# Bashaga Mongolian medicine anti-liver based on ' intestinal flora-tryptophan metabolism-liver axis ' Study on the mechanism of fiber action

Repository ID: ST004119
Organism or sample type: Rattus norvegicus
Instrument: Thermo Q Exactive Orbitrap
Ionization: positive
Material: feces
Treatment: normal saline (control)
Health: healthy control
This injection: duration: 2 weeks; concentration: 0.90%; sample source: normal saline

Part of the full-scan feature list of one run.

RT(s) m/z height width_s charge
259 229.040 3.6e5 9 -
259 136.076 3.6e5 13 -
259 549.377 3.1e5 58 -
259 419.279 3.1e5 37 -
259 470.276 3.0e5 21 -
259 486.329 2.9e5 13 -
259 407.295 2.9e5 22 -
259 561.340 2.4e5 50 -
259 285.185 2.4e5 17 -
259 259.206 2.1e5 17 -
259 491.300 2.0e5 28 -
259 441.263 1.8e5 13 -
261 429.119 2.2e6 9 -
261 437.302 2.1e6 11 1
261 443.316 1.8e6 13 1
261 489.321 1.5e6 22 1
261 469.111 9.4e5 9 -
261 425.305 9.0e5 17 1
261 260.259 7.6e5 9 -
261 442.281 4.8e5 19 -
261 547.361 4.7e5 41 -
261 432.320 4.1e5 11 -
261 505.315 4.1e5 19 -
261 111.522 3.9e5 22 -
261 149.060 3.1e5 22 -
261 489.358 3.0e5 56 -
261 547.325 2.0e5 54 -
261 339.217 1.6e5 67 -
264 114.092 1.9e6 80 -
264 209.081 1.4e6 6 -
264 427.267 1.3e6 11 1
264 459.311 6.0e5 58 -
264 144.139 4.0e5 9 -
264 593.333 3.9e5 11 -
266 457.332 1.6e6 17 1
266 439.321 1.1e6 15 1
266 151.076 9.2e5 6 -
266 411.326 7.7e5 9 -
266 459.348 6.5e5 19 -
266 461.327 6.3e5 22 -
266 247.133 6.1e5 6 -
266 403.285 5.0e5 13 -
266 263.201 3.0e5 28 -
266 265.144 2.8e5 9 -
266 112.520 1.9e5 37 -
268 441.337 1.1e6 26 1
268 455.278 8.4e5 26 -
268 253.216 8.3e5 9 -
268 367.132 8.1e5 9 -
268 316.285 5.8e5 9 -
268 235.206 5.4e5 9 -
268 305.175 5.1e5 19 -
268 470.239 4.9e5 6 -
268 243.138 4.6e5 11 -
268 136.022 4.6e5 15 -
268 591.317 4.3e5 11 -
268 377.232 3.5e5 35 -
268 633.292 2.0e5 9 -
268 143.107 1.3e5 17 -
270 303.171 1.8e6 9 -
270 315.253 1.7e6 13 -
270 355.295 1.3e6 11 -
270 227.164 1.1e6 9 -
270 363.124 8.5e5 6 -
270 373.306 7.9e5 15 -
270 411.359 7.0e5 9 -
270 119.086 6.9e5 11 -
270 325.274 5.3e5 24 -
270 261.222 4.8e5 13 -
270 383.277 4.6e5 19 -
270 325.098 4.6e5 9 -
270 213.149 4.4e5 13 -
270 343.284 4.1e5 9 -
270 387.183 3.7e5 30 -
270 176.083 3.2e5 9 -
270 478.338 2.6e5 11 -
270 655.275 2.0e5 13 -
270 139.076 1.4e5 33 -
270 115.095 1.3e5 41 -
272 347.258 1.3e6 11 -
272 333.264 1.2e6 13 -
272 244.264 1.0e6 9 -
272 272.259 7.5e5 11 -
272 231.159 6.3e5 9 -
272 255.211 5.0e5 13 -
272 425.274 4.1e5 9 -
272 197.081 4.0e5 7 -
272 447.257 3.7e5 9 -
272 293.284 3.7e5 13 -
272 311.237 3.2e5 19 -
272 415.285 2.8e5 67 -
272 311.295 2.8e5 11 -
272 399.253 1.6e5 26 -
272 543.330 1.5e5 52 -
274 361.285 1.9e6 11 1
274 271.115 1.3e6 11 -
274 363.217 6.0e5 13 -
274 266.160 5.9e5 7 -
274 531.317 5.2e5 9 -
274 354.213 4.9e5 7 -
